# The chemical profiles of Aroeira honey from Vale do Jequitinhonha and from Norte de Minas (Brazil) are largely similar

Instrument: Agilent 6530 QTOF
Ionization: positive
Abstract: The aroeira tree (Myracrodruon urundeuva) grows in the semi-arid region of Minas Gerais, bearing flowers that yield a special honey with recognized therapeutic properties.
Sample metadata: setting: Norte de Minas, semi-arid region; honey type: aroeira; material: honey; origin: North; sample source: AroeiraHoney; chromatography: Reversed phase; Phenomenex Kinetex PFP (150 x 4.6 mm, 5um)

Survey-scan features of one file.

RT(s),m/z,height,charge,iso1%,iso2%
506,137.965,1.4e3,-,-,-
506,357.106,1.3e3,-,-,-
506,205.053,1.3e3,-,-,-
507,252.088,3.0e3,-,-,-
507,234.077,2.9e3,-,-,-
507,499.143,2.0e3,-,-,-
507,205.049,1.8e3,-,-,-
507,273.036,1.2e3,-,-,-
507,334.112,1.2e3,-,-,-
507,225.111,3.8e3,-,-,-
507,190.123,3.5e3,-,-,-
508,225.109,3.3e3,-,-,-
508,165.055,1.2e3,-,-,-
508,593.236,1.9e3,-,-,-
508,129.101,1.3e3,-,-,-
509,432.176,1.8e3,-,-,-
509,316.176,2.2e3,-,-,-
509,256.062,1.3e3,-,-,-
509,116.071,1.3e3,-,-,-
509,217.106,1.2e3,-,-,-
510,362.160,3.1e3,-,-,-
510,229.099,3.1e3,-,-,-
510,463.171,2.0e3,-,-,-
510,538.227,1.4e3,-,-,-
510,306.136,1.6e3,-,-,-
510,310.129,1.5e3,-,-,-
510,380.134,1.2e3,-,-,-
510,108.045,1.2e3,-,-,-
510,333.148,1.2e3,-,-,-
510,245.093,1.2e3,-,-,-
511,287.110,4.0e3,-,-,-
511,342.156,3.9e3,-,-,-
511,306.132,1.6e3,-,-,-
511,402.155,1.3e3,-,-,-
511,447.176,2.9e3,-,-,-
511,158.061,1.3e3,-,-,-
512,324.144,5.5e3,-,-,-
512,389.178,4.3e3,-,-,-
512,325.116,1.6e3,-,-,-
512,241.097,1.4e3,-,-,-
512,109.065,1.3e3,-,-,-
512,494.182,1.3e3,-,-,-
512,418.152,1.2e3,-,-,-
512,367.102,1.6e3,-,-,-
512,122.968,1.4e3,-,-,-
512,334.106,1.3e3,-,-,-
512,123.099,1.3e3,-,-,-
513,506.166,3.2e3,1,38,-
513,275.049,2.4e3,-,-,-
513,169.078,1.9e3,-,-,-
514,347.123,2.2e3,-,-,-
514,466.186,1.9e3,-,-,-
514,241.102,1.2e3,-,-,-
514,240.102,4.9e3,-,-,-
514,138.056,2.7e3,-,-,-
514,120.045,2.5e3,-,-,-
514,443.219,2.3e3,1,26,-
515,366.134,1.4e3,-,-,-
515,395.098,1.2e3,-,-,-
515,144.082,2.2e3,-,-,-
515,286.108,1.6e3,-,-,-
515,540.184,1.3e3,-,-,-
516,188.071,5.4e3,-,-,-
516,190.124,3.6e3,1,19,-
516,417.163,1.5e3,-,-,-
516,297.031,1.5e3,-,-,-
516,375.156,3.2e3,1,37,-
516,146.061,2.0e3,-,-,-
516,414.266,1.7e3,-,-,-
516,316.176,1.2e3,-,-,-
517,120.081,5.0e3,-,-,-
517,410.160,1.4e3,-,-,-
517,429.166,5.3e3,1,30,-
517,372.174,1.8e3,-,-,-
517,189.070,1.7e3,-,-,-
517,350.123,1.4e3,-,-,-
517,247.109,1.4e3,-,-,-
517,136.113,1.2e3,-,-,-
518,365.133,2.8e3,-,-,-
518,334.111,1.5e3,-,-,-
518,244.096,2.3e3,-,-,-
518,372.169,1.7e3,-,-,-
518,249.088,1.2e3,-,-,-
519,317.114,4.2e3,-,-,-
519,325.143,1.3e3,-,-,-
519,353.122,5.4e3,-,-,-
519,258.114,3.2e3,-,-,-
519,347.123,1.7e3,-,-,-
519,279.159,1.4e3,-,-,-
519,329.175,1.3e3,-,-,-
519,504.150,1.3e3,-,-,-
520,384.154,4.6e3,1,21,-
520,324.138,2.9e3,-,-,-
520,108.081,1.3e3,-,-,-
521,405.164,3.9e3,-,-,-
521,389.175,3.5e3,-,-,-
521,284.091,1.2e3,-,-,-
521,403.151,2.5e3,-,-,-
521,293.063,2.2e3,-,-,-
521,152.981,1.5e3,-,-,-
522,275.147,4.6e3,-,-,-
522,365.107,1.2e3,-,-,-
522,334.107,1.8e3,-,-,-
522,256.107,1.6e3,-,-,-
522,296.149,1.5e3,-,-,-
523,433.189,2.6e3,-,-,-
523,409.141,1.5e3,-,-,-
523,398.147,1.7e3,-,-,-
524,244.942,1.7e3,-,-,-
524,126.951,1.2e3,-,-,-
524,271.110,3.0e3,-,-,-
524,198.079,1.4e3,-,-,-
525,259.109,4.5e3,1,25,-
525,211.087,3.5e3,1,17,-
525,359.162,1.6e3,-,-,-
525,457.179,1.4e3,-,-,-
525,473.159,2.4e3,-,-,-
525,263.140,1.3e3,-,-,-
525,110.071,1.2e3,-,-,-
526,350.126,1.5e3,-,-,-
526,293.102,3.1e3,-,-,-
526,240.943,2.8e3,-,-,-
526,152.985,1.4e3,-,-,-
526,146.063,1.3e3,-,-,-
527,293.100,4.5e3,-,-,-
527,188.071,3.1e3,-,-,-
527,102.055,2.3e3,-,-,-
527,241.944,2.3e3,-,-,-
527,650.208,1.8e3,1,40,-
527,317.120,1.7e3,-,-,-
527,376.101,1.7e3,-,-,-
527,499.143,1.7e3,-,-,-
527,297.241,1.7e3,-,-,-
527,116.931,1.6e3,-,-,-
527,395.099,1.3e3,-,-,-
527,109.102,1.3e3,-,-,-
527,541.202,1.3e3,-,-,-
527,378.116,1.2e3,-,-,-
527,279.112,1.5e3,-,-,-
527,347.087,1.2e3,-,-,-
527,535.226,1.2e3,-,-,-
528,535.232,1.5e3,-,-,-
528,236.150,1.3e3,-,-,-
528,299.104,2.8e3,-,-,-
528,155.155,2.7e3,-,-,-
528,305.158,1.7e3,-,-,-
528,349.095,1.3e3,-,-,-
529,393.203,1.9e3,-,-,-
529,417.167,1.6e3,-,-,-
529,233.134,1.4e3,-,-,-
530,365.134,1.9e3,-,-,-
530,347.122,1.5e3,-,-,-
530,394.116,1.3e3,-,-,-
530,416.095,1.2e3,-,-,-
530,506.166,3.4e3,-,-,-
530,387.143,2.8e3,-,-,-
530,528.150,2.8e3,1,40,-
530,329.162,2.1e3,-,-,-
530,209.115,1.7e3,-,-,-
530,441.296,1.4e3,-,-,-
531,425.150,2.8e3,-,-,-
531,351.101,1.8e3,-,-,-
531,407.137,1.7e3,-,-,-
531,225.035,2.9e3,-,-,-
531,359.132,2.5e3,-,-,-
531,399.155,2.3e3,-,-,-
531,412.165,1.8e3,-,-,-
531,414.158,1.7e3,-,-,-
531,275.124,1.7e3,-,-,-
531,119.049,1.4e3,-,-,-
531,565.124,1.4e3,-,-,-
531,210.961,1.4e3,-,-,-
531,384.193,1.2e3,-,-,-
532,356.149,4.0e3,-,-,-
532,300.979,3.2e3,-,-,-
532,253.030,3.2e3,-,-,-
532,238.980,2.6e3,-,-,-
532,401.078,2.1e3,-,-,-
532,508.125,2.1e3,-,-,-
532,315.154,1.7e3,-,-,-
532,192.992,1.5e3,-,-,-
532,353.119,1.5e3,-,-,-
532,243.001,1.4e3,-,-,-
532,240.975,1.2e3,-,-,-
532,635.107,1.2e3,-,-,-
532,159.042,5.4e3,-,-,-
532,401.032,5.4e3,1,27,29
532,208.990,5.1e3,-,-,-
532,425.053,4.9e3,1,23,-
532,403.071,4.8e3,1,35,-
532,629.092,4.1e3,1,30,-
532,264.980,4.1e3,1,26,26
532,369.083,4.0e3,1,38,34
532,205.029,3.8e3,-,-,-
532,118.981,3.6e3,-,-,-
532,449.078,2.8e3,1,27,-
532,105.041,2.6e3,-,-,-
532,143.048,2.1e3,-,-,-
532,346.162,2.1e3,-,-,-
532,207.032,1.8e3,-,-,-
532,176.040,1.8e3,-,-,-
532,805.131,1.8e3,-,-,-
532,827.112,1.7e3,-,-,-
532,148.041,1.7e3,-,-,-
532,193.018,1.6e3,-,-,-
532,681.222,1.6e3,-,-,-
532,136.051,1.6e3,-,-,-
532,507.203,1.5e3,-,-,-
532,549.112,1.4e3,-,-,-
532,162.042,1.4e3,-,-,-
532,148.990,1.2e3,-,-,-
533,135.045,4.8e3,-,-,-
533,136.076,3.6e3,-,-,-
533,254.952,3.5e3,-,-,-
533,431.066,3.4e3,-,-,-
533,583.132,3.2e3,1,31,-
533,569.149,3.0e3,-,-,-
533,156.035,2.8e3,-,-,-
533,623.077,2.3e3,-,-,-
533,223.002,2.0e3,-,-,-
533,365.106,1.8e3,-,-,-
533,833.130,1.6e3,-,-,-
533,501.048,1.6e3,-,-,-
533,589.120,1.4e3,-,-,-
533,335.100,1.3e3,-,-,-
533,263.026,1.2e3,-,-,-
533,161.045,1.2e3,-,-,-
533,154.044,1.2e3,-,-,-
533,389.170,3.1e3,-,-,-
533,321.095,2.7e3,-,-,-
533,235.027,2.3e3,-,-,-
533,102.506,2.2e3,-,-,-
533,107.050,2.1e3,-,-,-
533,225.109,1.7e3,-,-,-
533,256.950,1.5e3,-,-,-
533,551.139,1.4e3,-,-,-
533,307.152,1.3e3,-,-,-
533,160.992,1.3e3,-,-,-
533,175.006,1.3e3,-,-,-
534,287.113,2.7e3,-,-,-
534,499.148,2.0e3,-,-,-
534,346.127,1.8e3,-,-,-
534,147.984,1.6e3,-,-,-
534,108.057,1.6e3,-,-,-
534,307.149,1.3e3,-,-,-
534,387.069,1.2e3,-,-,-
534,325.117,3.0e3,-,-,-
535,267.118,3.1e3,-,-,-
535,437.132,2.6e3,1,36,-
535,132.081,2.1e3,-,-,-
535,255.114,1.6e3,-,-,-
536,170.071,1.4e3,-,-,-
536,387.158,1.3e3,-,-,-
536,412.156,1.3e3,-,-,-
536,329.116,3.8e3,-,-,-
536,240.943,2.6e3,-,-,-
536,343.130,2.2e3,-,-,-
536,261.133,1.3e3,-,-,-
537,242.943,5.4e3,-,-,-
537,130.065,3.6e3,-,-,-
537,293.102,2.9e3,-,-,-
537,347.117,1.3e3,-,-,-
537,387.154,1.3e3,-,-,-
537,466.187,1.3e3,-,-,-
537,116.071,1.2e3,-,-,-
537,327.202,3.0e3,-,-,-
538,338.198,3.7e3,1,30,-
538,506.168,3.0e3,1,31,-
538,337.091,2.1e3,-,-,-
538,133.064,1.7e3,-,-,-
538,151.076,1.5e3,-,-,-
538,351.102,1.2e3,-,-,-
538,117.057,1.8e3,-,-,-
539,450.246,2.1e3,-,-,-
539,123.099,1.8e3,-,-,-
539,128.050,1.6e3,-,-,-
539,122.968,1.3e3,-,-,-
539,283.109,2.4e3,-,-,-
539,528.151,1.7e3,-,-,-
539,147.097,1.4e3,-,-,-
540,264.124,4.2e3,1,22,-
540,273.100,4.1e3,-,-,-
540,218.118,3.1e3,-,-,-
540,118.066,1.9e3,-,-,-
540,513.160,1.7e3,-,-,-
540,195.158,1.4e3,-,-,-
540,315.156,1.4e3,-,-,-
540,257.128,1.4e3,-,-,-
540,435.178,1.3e3,-,-,-
541,153.129,2.6e3,-,-,-
541,245.136,2.4e3,-,-,-
541,135.118,2.4e3,-,-,-
541,221.117,1.9e3,-,-,-
541,239.127,1.8e3,-,-,-
541,216.068,1.6e3,-,-,-
541,261.120,1.5e3,-,-,-
542,573.213,1.5e3,1,46,-
542,279.163,1.3e3,-,-,-
542,331.135,3.1e3,-,-,-
542,407.239,2.3e3,-,-,-
542,225.106,2.2e3,-,-,-
542,410.147,1.3e3,-,-,-
542,349.097,1.2e3,-,-,-
543,334.110,2.0e3,-,-,-
543,121.052,5.0e3,-,-,-
543,363.163,3.1e3,-,-,-
543,359.159,2.3e3,-,-,-
543,317.119,1.4e3,-,-,-
544,329.114,2.8e3,-,-,-
544,381.140,1.7e3,-,-,-
544,402.157,1.5e3,-,-,-
544,128.143,1.3e3,-,-,-
545,287.118,2.5e3,-,-,-
545,275.148,2.6e3,-,-,-
545,413.172,1.5e3,-,-,-
545,424.175,1.2e3,-,-,-
546,325.116,2.2e3,-,-,-
546,263.137,1.4e3,-,-,-
546,267.116,3.3e3,1,24,-
546,655.235,1.4e3,-,-,-
546,137.966,1.3e3,-,-,-
547,376.176,4.3e3,-,-,-
547,377.174,1.3e3,-,-,-
547,141.957,1.3e3,-,-,-
547,359.131,3.4e3,1,36,-
547,366.117,3.2e3,-,-,-
547,133.927,1.7e3,-,-,-
548,425.204,2.3e3,-,-,-
548,126.055,1.3e3,-,-,-
548,344.131,2.7e3,-,-,-
548,357.117,2.6e3,-,-,-
548,255.113,2.0e3,-,-,-
548,267.062,1.4e3,-,-,-
548,445.162,1.3e3,-,-,-
549,223.096,2.0e3,-,-,-
549,389.172,1.3e3,-,-,-
549,362.140,1.2e3,-,-,-
549,108.046,1.2e3,-,-,-
549,309.124,1.7e3,-,-,-
549,377.142,1.7e3,-,-,-
549,108.080,1.6e3,-,-,-
549,244.944,1.4e3,-,-,-
549,207.069,1.2e3,-,-,-
550,144.081,4.7e3,-,-,-
550,176.987,3.4e3,-,-,-
550,418.111,3.4e3,-,-,-
550,107.073,3.0e3,-,-,-
550,131.049,2.7e3,-,-,-
550,261.041,1.6e3,-,-,-
550,227.125,5.3e3,1,15,-
550,107.050,3.8e3,-,-,-
550,103.055,2.9e3,-,-,-
550,105.070,2.6e3,-,-,-
550,256.098,2.3e3,-,-,-
550,123.116,1.3e3,-,-,-
551,247.096,4.2e3,-,-,-
551,321.096,3.5e3,-,-,-
551,425.208,2.5e3,-,-,-
551,218.067,2.2e3,-,-,-
551,241.943,2.1e3,-,-,-
551,401.132,1.9e3,-,-,-
551,289.078,1.4e3,-,-,-
551,105.035,1.3e3,-,-,-
551,381.115,4.6e3,-,-,-
551,209.085,3.8e3,-,-,-
551,149.060,2.3e3,-,-,-
551,467.189,2.1e3,-,-,-
551,387.169,2.1e3,-,-,-
551,446.267,2.0e3,-,-,-
551,111.081,2.0e3,-,-,-
551,325.073,2.0e3,-,-,-
551,239.114,1.9e3,-,-,-
551,279.046,1.7e3,-,-,-
551,124.990,1.4e3,-,-,-
551,111.012,1.3e3,-,-,-
551,393.121,1.2e3,-,-,-
552,263.073,4.7e3,1,17,32
552,107.084,4.5e3,-,-,-
552,445.265,3.6e3,-,-,-
552,190.113,3.1e3,2,24,-
552,127.007,2.6e3,-,-,-
552,255.094,2.5e3,-,-,-
552,259.121,2.1e3,-,-,-
552,258.123,2.0e3,-,-,-
552,321.030,1.8e3,-,-,-
552,323.029,1.8e3,-,-,-
552,541.223,1.7e3,-,-,-
552,227.094,1.5e3,-,-,-
552,181.104,1.3e3,-,-,-
552,323.110,1.3e3,-,-,-
552,439.231,1.3e3,-,-,-
552,469.186,1.2e3,-,-,-
552,383.299,1.5e3,-,-,-
552,335.105,1.3e3,-,-,-
552,399.260,1.2e3,-,-,-
553,109.101,1.9e3,-,-,-
553,394.186,1.8e3,-,-,-
553,526.134,1.7e3,-,-,-
553,253.053,1.7e3,-,-,-
553,413.178,1.4e3,-,-,-
